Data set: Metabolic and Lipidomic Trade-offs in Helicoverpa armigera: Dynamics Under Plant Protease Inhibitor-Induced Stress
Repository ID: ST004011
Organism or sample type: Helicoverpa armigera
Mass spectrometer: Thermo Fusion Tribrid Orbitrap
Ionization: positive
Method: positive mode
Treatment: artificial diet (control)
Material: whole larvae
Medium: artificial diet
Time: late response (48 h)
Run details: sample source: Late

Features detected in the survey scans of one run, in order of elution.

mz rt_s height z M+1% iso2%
598.504 594 2.1e5 - - -
565.482 594 1.8e5 - - -
744.598 594 1.6e5 1 47 -
603.460 594 1.5e5 1 49 -
735.539 594 9.9e4 - - -
734.534 594 8.3e4 - - -
1074.486 594 8.2e4 - - -
504.439 594 7.2e4 - - -
555.855 594 7.2e4 - - -
454.425 594 5.7e4 - - -
521.419 594 5.4e4 - - -
599.465 596 4.9e5 - - -
803.037 596 4.7e5 - - -
619.491 596 4.5e5 1 38 -
600.520 596 4.0e5 1 56 -
818.510 596 4.0e5 1 58 -
765.512 596 3.9e5 - - -
804.610 596 3.3e5 1 53 -
760.549 596 3.2e5 1 71 -
750.030 596 3.1e5 2 90 -
938.511 596 2.1e5 1 43 -
713.498 596 1.8e5 - - -
796.549 596 1.8e5 - - -
833.499 596 1.4e5 1 41 -
645.496 596 1.3e5 - - -
1006.498 596 1.3e5 1 49 -
687.529 596 9.9e4 - - -
830.570 596 9.6e4 - - -
620.525 596 9.4e4 - - -
453.441 596 9.4e4 - - -
546.450 596 9.2e4 - - -
690.507 596 9.2e4 - - -
788.578 596 8.7e4 - - -
506.456 596 7.9e4 - - -
673.581 596 7.8e4 - - -
761.589 596 6.9e4 - - -
887.514 596 6.1e4 - - -
547.472 596 6.1e4 - - -
322.295 596 5.7e4 - - -
678.507 598 5.8e5 1 60 -
591.498 598 5.4e5 - - -
431.386 598 5.1e5 1 34 -
614.536 598 5.0e5 1 60 -
665.546 598 4.8e5 - - -
780.588 598 4.4e5 - - -
670.562 598 4.1e5 1 44 -
700.491 598 4.0e5 - - -
824.593 598 4.0e5 1 44 33
781.514 598 3.5e5 - - -
666.550 598 3.5e5 - - -
639.530 598 2.9e5 1 34 -
780.609 598 2.8e5 - - -
573.448 598 2.7e5 - - -
759.571 598 2.4e5 - - -
860.495 598 2.1e5 1 59 32
566.477 598 2.0e5 - - -
393.409 598 1.4e5 - - -
879.496 598 1.3e5 1 56 -
672.541 598 1.3e5 - - -
638.499 598 1.3e5 - - -
570.458 598 1.3e5 - - -
709.526 598 1.2e5 - - -
571.433 598 1.2e5 - - -
725.559 598 1.1e5 - - -
628.541 598 1.1e5 - - -
640.551 598 9.6e4 - - -
261.221 598 9.3e4 - - -
611.508 598 9.3e4 - - -
445.288 598 9.2e4 - - -
647.465 598 9.2e4 - - -
666.531 598 8.9e4 - - -
549.487 598 8.4e4 - - -
901.487 598 8.3e4 - - -
942.547 598 8.1e4 - - -
468.389 598 8.0e4 - - -
572.437 598 7.9e4 - - -
685.512 598 7.6e4 - - -
788.523 598 6.5e4 - - -
537.451 598 6.0e4 - - -
320.287 598 5.3e4 - - -
341.305 598 4.9e4 - - -
776.580 599 8.8e5 1 43 -
407.290 599 6.4e5 - - -
531.408 599 6.2e5 1 30 -
426.430 599 5.1e5 1 26 -
624.520 599 3.9e5 1 54 -
705.554 599 2.9e5 - - -
553.390 599 2.2e5 - - -
733.478 599 1.8e5 1 67 -
738.526 599 1.4e5 - - -
608.465 599 9.0e4 - - -
496.420 599 7.6e4 - - -
696.476 599 7.1e4 - - -
490.461 599 7.1e4 - - -
263.237 599 6.4e4 - - -
664.457 599 5.7e4 - - -
688.520 599 4.9e4 - - -
675.509 601 4.1e5 - - -
697.490 601 4.6e4 - - -
662.475 603 1.1e5 - - -
